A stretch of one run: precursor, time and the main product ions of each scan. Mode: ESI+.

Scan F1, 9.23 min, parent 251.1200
strong (>30%): 222.992
medium (5-30%): 218.973 233.074 204.938
weak (<5%): 190.952 209.034 206.935 206.002 237.026 215.131 234.134 195.099 175.115 167.092

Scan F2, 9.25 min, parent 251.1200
strong (>30%): 223.017
medium (5-30%): 219.000 233.110 204.998 191.088
weak (<5%): 207.003 209.061 206.158 237.019 221.023 234.153 215.195 236.225 175.090 195.128

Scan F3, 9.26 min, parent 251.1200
strong (>30%): 222.974
medium (5-30%): 218.968 233.037 204.959 206.977
weak (<5%): 190.942 209.073 234.165 237.013 178.991 175.114 214.965

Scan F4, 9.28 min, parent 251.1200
strong (>30%): 222.976
medium (5-30%): 218.926 233.098 204.962 207.022 191.004
weak (<5%): 208.961 178.919 236.985 206.099 221.065 215.240 175.083 177.037

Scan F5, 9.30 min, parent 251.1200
strong (>30%): 222.961
medium (5-30%): 218.938 233.018 204.981 191.042 206.968
weak (<5%): 208.978 237.055 147.033 178.832 221.013 206.048 192.925 234.054 223.792 175.007 177.082 208.154 215.188

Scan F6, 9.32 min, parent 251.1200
strong (>30%): 222.996
medium (5-30%): 219.007 233.101 205.022 207.067 191.049
weak (<5%): 209.016 147.130 178.961 221.084 237.148 174.998 167.145 208.086 206.209 234.144

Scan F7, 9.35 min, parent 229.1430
strong (>30%): 211.145 147.099 129.101
medium (5-30%): 197.032 193.096 111.088 201.046
weak (<5%): 141.120 199.060 185.050 183.127 212.137 186.050 215.056 173.166 187.157

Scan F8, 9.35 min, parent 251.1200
strong (>30%): 223.003
medium (5-30%): 219.010 233.066 205.007
weak (<5%): 206.987 190.975 209.011 147.066 236.970 178.956 221.118 206.167 135.121 175.101 177.226

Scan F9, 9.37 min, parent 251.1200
strong (>30%): 223.009
medium (5-30%): 219.019 233.084 205.012 207.010 190.961
weak (<5%): 209.040 221.082 147.116 179.070 237.073 206.175 215.141 175.025 193.116 217.092 208.083 234.104

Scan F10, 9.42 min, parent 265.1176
strong (>30%): 247.189
medium (5-30%): 147.114 219.118 136.122
weak (<5%): 223.046 237.049 220.174 221.051 233.086 205.022 207.130

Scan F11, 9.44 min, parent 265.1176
strong (>30%): 247.209
medium (5-30%): 147.153 219.133 136.131
weak (<5%): 223.094 237.106 220.148 221.080 205.125 233.070

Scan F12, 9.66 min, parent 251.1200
strong (>30%): 223.011
medium (5-30%): 219.026 233.123 207.051 204.990 190.980
weak (<5%): 209.045 237.112 206.141 221.084

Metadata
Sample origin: Homo sapiens
Instrument: LTQ Orbitrap Velos (Thermo Scientific)
Material: maternal plasma
Title: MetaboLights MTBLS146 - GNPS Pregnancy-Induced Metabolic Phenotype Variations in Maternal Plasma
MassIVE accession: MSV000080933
